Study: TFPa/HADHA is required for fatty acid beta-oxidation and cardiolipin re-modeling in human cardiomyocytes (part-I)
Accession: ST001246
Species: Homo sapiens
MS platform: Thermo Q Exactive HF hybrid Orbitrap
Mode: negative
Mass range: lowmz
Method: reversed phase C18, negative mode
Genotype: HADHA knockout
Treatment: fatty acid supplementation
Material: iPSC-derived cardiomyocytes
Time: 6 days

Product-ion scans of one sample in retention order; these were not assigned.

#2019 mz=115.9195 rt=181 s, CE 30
115.9197 100
89.0134 97
99.9244 18

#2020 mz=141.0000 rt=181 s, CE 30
114.0095 100
106.4483 72
98.5833 67

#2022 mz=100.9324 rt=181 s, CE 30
100.9324 100
99.9246 75
101.0594 1

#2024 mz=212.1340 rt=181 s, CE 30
148.1122 100
146.0965 44
141.0005 29
92.0493 28
156.0115 21
136.0427 20

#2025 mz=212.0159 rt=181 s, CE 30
148.1122 100
146.0965 44
141.0007 30
92.0493 29
156.0116 21
136.0427 19
134.0271 6

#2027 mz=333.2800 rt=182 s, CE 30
333.2801 100
315.2697 1

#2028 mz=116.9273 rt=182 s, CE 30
116.9271 100
99.9246 22
90.0086 1
102.0691 1

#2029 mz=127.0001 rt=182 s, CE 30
126.9039 100

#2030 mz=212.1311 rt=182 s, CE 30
148.1122 100
146.0965 49
141.0005 32
92.0494 27
156.0115 21
136.0427 21
134.0269 6

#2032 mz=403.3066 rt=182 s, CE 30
403.3115 100
220.2184 24
116.9716 17
138.2138 15
204.2858 13
220.3286 13
82.4817 12
82.4875 12

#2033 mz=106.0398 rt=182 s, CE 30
106.0398 100
81.1148 2

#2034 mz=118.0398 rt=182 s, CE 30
118.0399 100
91.0290 47
100.9248 19
82.1187 7

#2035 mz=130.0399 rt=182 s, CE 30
130.0399 100
89.0134 22
84.3756 10
100.5225 10
83.0308 9

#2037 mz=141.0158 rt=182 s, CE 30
141.0193 100
87.9737 28
91.0966 26

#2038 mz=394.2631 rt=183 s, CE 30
266.8879 100
85.9786 94
190.1596 89
196.7928 86

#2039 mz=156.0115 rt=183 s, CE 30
156.0116 100
92.0493 38
129.0446 2
79.9800 2
78.9720 2
103.0266 1

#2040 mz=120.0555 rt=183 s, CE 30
120.0556 100
89.2313 5
96.2059 4
88.0439 4
89.5636 4
71.4526 4

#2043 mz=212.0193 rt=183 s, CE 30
148.1122 100
146.0966 46
92.0493 30
141.0005 29
156.0113 21
136.0427 20

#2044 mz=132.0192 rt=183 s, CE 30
91.0290 100
77.0132 48
105.0446 23
74.0875 22

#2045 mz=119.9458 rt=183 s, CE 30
120.0557 100
120.0196 8

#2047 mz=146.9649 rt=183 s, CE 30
111.5096 100
79.8528 96
75.7128 91

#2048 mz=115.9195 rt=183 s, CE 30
115.9197 100
89.0132 56
99.9247 15

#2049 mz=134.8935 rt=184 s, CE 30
134.8936 100
83.7066 2
103.5417 2
89.8471 2

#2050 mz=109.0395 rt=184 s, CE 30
109.0397 100
82.0287 39
71.5858 9

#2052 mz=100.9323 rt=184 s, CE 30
100.9324 100
83.9300 1
94.9765 1

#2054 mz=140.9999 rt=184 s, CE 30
116.0831 100
114.0086 93

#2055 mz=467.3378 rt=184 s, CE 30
220.7291 100
201.6298 69
180.8130 67

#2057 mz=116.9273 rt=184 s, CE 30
116.9272 100
99.9246 22
90.0084 1

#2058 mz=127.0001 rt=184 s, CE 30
82.8651 100
90.7183 96

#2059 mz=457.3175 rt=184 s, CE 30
250.9621 100
410.0502 93
276.0650 92
72.0683 86

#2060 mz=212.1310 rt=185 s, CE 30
148.1122 100
146.0965 46
141.0004 35
92.0493 34
136.0426 22
156.0114 20

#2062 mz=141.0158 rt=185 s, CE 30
141.0190 100
114.0087 42
132.8602 38

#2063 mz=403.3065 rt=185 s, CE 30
403.3093 100
116.9720 14
331.2660 11
304.2358 9

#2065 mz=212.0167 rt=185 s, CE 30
148.1122 100
146.0965 44
92.0493 28
141.0004 26
156.0116 22
136.0425 19
134.0270 5

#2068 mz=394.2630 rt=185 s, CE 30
304.2507 100
361.2966 99
202.8713 98
116.8423 86

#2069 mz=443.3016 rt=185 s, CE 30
214.3215 100
304.2614 23
187.5475 21
190.7244 21
215.4054 19

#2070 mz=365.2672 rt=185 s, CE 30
283.2643 100
365.2672 25

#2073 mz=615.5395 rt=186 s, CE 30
283.2643 100

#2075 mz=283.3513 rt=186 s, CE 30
283.2642 100
283.1900 1
283.3227 1
283.3391 1
283.2047 1

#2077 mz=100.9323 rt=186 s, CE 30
100.9324 100
99.9246 70
